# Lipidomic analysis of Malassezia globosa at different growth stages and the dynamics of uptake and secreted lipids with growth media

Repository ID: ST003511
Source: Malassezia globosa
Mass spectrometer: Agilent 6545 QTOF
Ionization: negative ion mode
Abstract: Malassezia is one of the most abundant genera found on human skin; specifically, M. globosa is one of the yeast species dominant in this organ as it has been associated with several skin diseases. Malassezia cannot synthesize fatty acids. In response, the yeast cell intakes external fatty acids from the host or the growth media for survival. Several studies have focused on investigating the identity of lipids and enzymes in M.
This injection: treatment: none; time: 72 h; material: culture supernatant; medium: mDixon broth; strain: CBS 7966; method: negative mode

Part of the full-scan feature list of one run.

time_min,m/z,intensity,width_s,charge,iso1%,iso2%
27.04,247.061,1.2e3,14,-,-,-
27.04,163.004,1.4e3,3,-,-,-
27.04,504.321,1.3e3,15,-,-,-
27.05,443.320,1.0e3,14,-,-,-
27.05,491.321,1.3e3,12,-,-,-
27.06,517.321,2.1e3,19,-,-,-
27.06,128.998,1.0e3,2,-,-,-
27.06,418.325,1.5e3,13,-,-,-
27.06,533.316,1.4e3,9,-,-,-
27.06,118.996,1.1e3,10,-,-,-
27.07,415.324,1.7e3,10,-,-,-
27.07,503.323,1.2e3,6,-,-,-
27.08,557.370,1.5e3,13,-,-,-
27.08,463.316,1.5e3,2,1,43,-
27.08,558.332,1.2e3,9,-,-,-
27.09,175.873,1.2e3,10,-,-,-
27.09,532.336,9.9e2,8,-,-,-
27.10,518.321,1.0e3,11,-,-,-
27.10,146.012,1.3e3,5,-,-,-
27.10,560.331,1.2e3,12,-,-,-
27.11,173.009,1.0e3,4,-,-,-
27.11,490.319,1.7e3,19,-,-,-
27.11,176.005,1.0e3,3,-,-,-
27.11,529.322,9.2e2,15,-,-,-
27.12,186.956,1.1e3,15,-,-,-
27.12,558.372,9.2e2,4,-,-,-
27.13,530.321,2.1e3,16,-,-,-
27.13,556.374,1.3e3,5,-,-,-
27.14,218.928,1.8e3,16,-,-,-
27.14,505.319,1.7e3,14,1,48,-
27.15,463.320,1.4e3,8,-,-,-
27.15,533.312,1.1e3,3,-,-,-
27.15,339.328,9.6e2,5,-,-,-
27.16,513.329,1.8e3,10,-,-,-
27.16,142.925,1.6e3,11,-,-,-
27.16,475.308,1.4e3,17,1,42,-
27.17,559.327,1.2e3,22,-,-,-
27.17,104.021,9.9e2,16,-,-,-
27.18,206.014,1.6e3,8,-,-,-
27.18,502.323,1.1e3,4,-,-,-
27.19,179.012,1.5e3,2,-,-,-
27.19,435.312,9.3e2,9,-,-,-
27.20,129.021,1.7e3,11,-,-,-
27.20,246.066,1.1e3,6,-,-,-
27.22,145.898,9.6e2,5,-,-,-
27.24,192.014,1.8e3,5,-,-,-
27.25,235.024,9.2e2,5,-,-,-
27.26,113.003,1.3e3,4,-,-,-
27.26,151.000,1.2e3,10,-,-,-
27.27,177.001,1.3e3,8,-,-,-
27.28,187.003,1.9e3,11,-,-,-
27.29,174.025,1.3e3,3,-,-,-
27.29,218.031,1.1e3,1,-,-,-
27.29,461.330,1.2e3,2,-,-,-
27.30,115.021,9.3e2,6,-,-,-
27.31,233.009,2.0e3,11,-,-,-
27.31,250.020,1.0e3,2,-,-,-
27.32,114.936,1.9e3,12,-,-,-
27.32,186.007,1.3e3,8,-,-,-
27.32,116.933,1.1e3,4,-,-,-
27.34,174.007,2.5e3,4,-,-,-
27.34,175.022,1.7e3,23,-,-,-
27.34,201.023,1.3e3,6,-,-,-
27.35,181.011,1.3e3,1,-,-,-
27.35,147.009,1.9e3,8,-,-,-
27.35,190.019,1.0e3,14,-,-,-
27.35,102.005,9.7e2,8,-,-,-
27.35,251.017,9.4e2,3,-,-,-
27.37,112.007,1.3e3,2,-,-,-
27.37,236.022,1.0e3,4,-,-,-
27.38,220.027,1.8e3,30,-,-,-
27.38,195.007,9.6e2,3,-,-,-
27.39,218.032,1.4e3,2,-,-,-
27.40,160.008,2.4e3,27,-,-,-
27.40,232.013,1.6e3,21,-,-,-
27.40,249.021,1.8e3,8,-,-,-
27.42,248.023,1.7e3,9,-,-,-
27.42,191.017,1.2e3,9,-,-,-
27.42,107.013,1.1e3,8,-,-,-
27.44,207.010,2.0e3,2,-,-,-
27.44,247.025,1.6e3,2,-,-,-
27.46,246.026,1.0e3,11,-,-,-
27.47,109.041,1.3e3,5,-,-,-
27.47,194.011,1.0e3,5,-,-,-
27.48,222.024,2.0e3,9,-,-,-
27.50,148.008,2.5e3,6,-,-,-
27.51,193.012,1.7e3,2,-,-,-
27.52,150.003,1.0e3,6,-,-,-
27.52,236.022,1.0e3,5,-,-,-
27.52,218.032,1.3e3,16,-,-,-
27.54,219.029,1.7e3,10,-,-,-
27.55,212.834,9.8e2,7,-,-,-
27.56,116.026,9.6e2,18,-,-,-
27.57,225.795,1.1e3,4,-,-,-
27.58,157.013,1.3e3,4,-,-,-
27.59,181.010,1.1e3,6,-,-,-
27.60,176.020,2.3e3,7,-,-,-
27.61,237.019,9.6e2,4,-,-,-
27.61,178.016,2.2e3,12,-,-,-
27.62,156.012,9.4e2,4,-,-,-
27.63,225.017,9.2e2,4,-,-,-
27.63,116.928,9.2e2,3,-,-,-
27.67,155.874,1.3e3,2,-,-,-
27.68,152.019,1.5e3,5,-,-,-
27.73,195.028,9.5e2,3,-,-,-
27.73,146.908,1.1e3,8,-,-,-
27.76,154.014,1.3e3,2,-,-,-
27.76,134.876,9.3e2,4,-,-,-
27.81,214.833,9.4e2,4,-,-,-
27.84,222.024,2.1e3,3,-,-,-
27.86,132.879,9.3e2,12,-,-,-
27.86,221.024,2.1e3,25,-,-,-
27.88,154.943,9.3e2,3,-,-,-
27.90,127.897,1.1e3,7,-,-,-
27.93,232.763,9.3e2,8,-,-,-
27.95,219.029,1.4e3,2,-,-,-
27.97,221.800,2.2e3,34,-,-,-
27.98,107.013,1.3e3,3,-,-,-
27.98,223.022,1.6e3,15,-,-,-
28.01,119.025,9.8e2,3,-,-,-
28.03,165.041,1.3e3,1,-,-,-
28.07,189.838,9.4e2,2,-,-,-
28.08,160.008,1.5e3,4,-,-,-
28.13,175.023,1.4e3,2,-,-,-
28.13,109.009,1.4e3,2,-,-,-
28.13,134.877,1.2e3,8,-,-,-
28.13,180.923,1.1e3,4,-,-,-
28.13,109.041,1.3e3,2,-,-,-
28.13,132.880,9.4e2,15,-,-,-
28.13,207.010,9.3e2,7,-,-,-
28.17,255.234,1.0e3,7,-,-,-
28.20,174.828,1.1e3,15,-,-,-
28.21,149.005,9.7e2,5,-,-,-
28.22,132.020,1.2e3,3,-,-,-
28.22,180.013,1.1e3,6,-,-,-
28.24,223.021,1.6e3,3,-,-,-
28.26,234.761,9.3e2,7,-,-,-
28.28,104.001,1.3e3,3,-,-,-
28.29,152.019,1.7e3,3,-,-,-
28.29,232.764,1.3e3,7,-,-,-
28.29,116.026,1.1e3,5,-,-,-
28.30,198.022,9.5e2,3,-,-,-
28.32,224.019,1.2e3,8,-,-,-
28.33,225.796,1.6e3,7,-,-,-
28.33,161.004,1.4e3,2,-,-,-
28.34,134.877,1.1e3,12,-,-,-
28.34,284.269,1.0e3,3,-,-,-
28.36,221.025,1.8e3,5,-,-,-
28.36,175.023,1.0e3,5,-,-,-
28.38,223.020,1.6e3,3,-,-,-
28.39,222.023,1.7e3,3,-,-,-
28.41,225.015,1.0e3,8,-,-,-
28.41,207.010,9.6e2,2,-,-,-
28.46,181.009,1.2e3,10,-,-,-
28.48,284.267,1.1e3,2,-,-,-
28.48,154.015,1.8e3,16,-,-,-
28.48,151.021,1.2e3,5,-,-,-
28.52,109.041,1.4e3,2,-,-,-
28.53,107.025,2.0e3,1,-,-,-
28.53,111.004,1.4e3,11,-,-,-
28.54,151.021,1.0e3,23,-,-,-
28.55,109.009,1.7e3,9,-,-,-
28.56,155.011,2.1e3,27,-,-,-
28.57,110.007,1.0e3,4,-,-,-
28.57,163.908,1.1e3,2,-,-,-
28.59,199.018,1.0e3,5,-,-,-
28.60,130.018,1.5e3,4,-,-,-
28.60,197.023,1.1e3,9,-,-,-
28.61,224.019,1.3e3,4,-,-,-
28.62,132.021,9.6e2,4,-,-,-
28.62,157.007,9.8e2,12,-,-,-
28.64,221.024,1.2e3,7,-,-,-
28.65,132.879,9.6e2,23,-,-,-
28.68,203.015,9.7e2,2,-,-,-
28.69,174.828,1.2e3,3,-,-,-
28.70,109.041,1.9e3,2,-,-,-
28.73,116.026,1.1e3,5,-,-,-
28.74,180.923,1.2e3,2,-,-,-
28.75,198.021,1.0e3,3,-,-,-
28.76,134.877,1.1e3,9,-,-,-
28.77,207.009,1.2e3,2,-,-,-
28.78,119.025,1.2e3,3,-,-,-
28.80,132.879,1.0e3,10,-,-,-
28.81,221.025,1.3e3,9,-,-,-
28.81,110.007,1.0e3,3,-,-,-
28.82,199.018,9.8e2,7,-,-,-
28.84,168.836,1.9e3,8,-,-,-
28.84,223.022,1.5e3,4,-,-,-
28.87,805.985,9.5e2,6,-,-,-
28.87,129.021,1.0e3,4,-,-,-
28.88,225.015,9.3e2,13,-,-,-
28.92,223.020,1.4e3,8,-,-,-
28.92,173.829,1.1e3,3,-,-,-
28.97,108.012,9.6e2,3,-,-,-
28.97,132.879,1.0e3,5,-,-,-
28.98,134.877,1.1e3,5,-,-,-
28.98,264.966,1.1e3,3,-,-,-
28.99,180.013,1.3e3,7,-,-,-
28.99,114.936,1.1e3,2,-,-,-
29.00,206.013,1.2e3,4,-,-,-
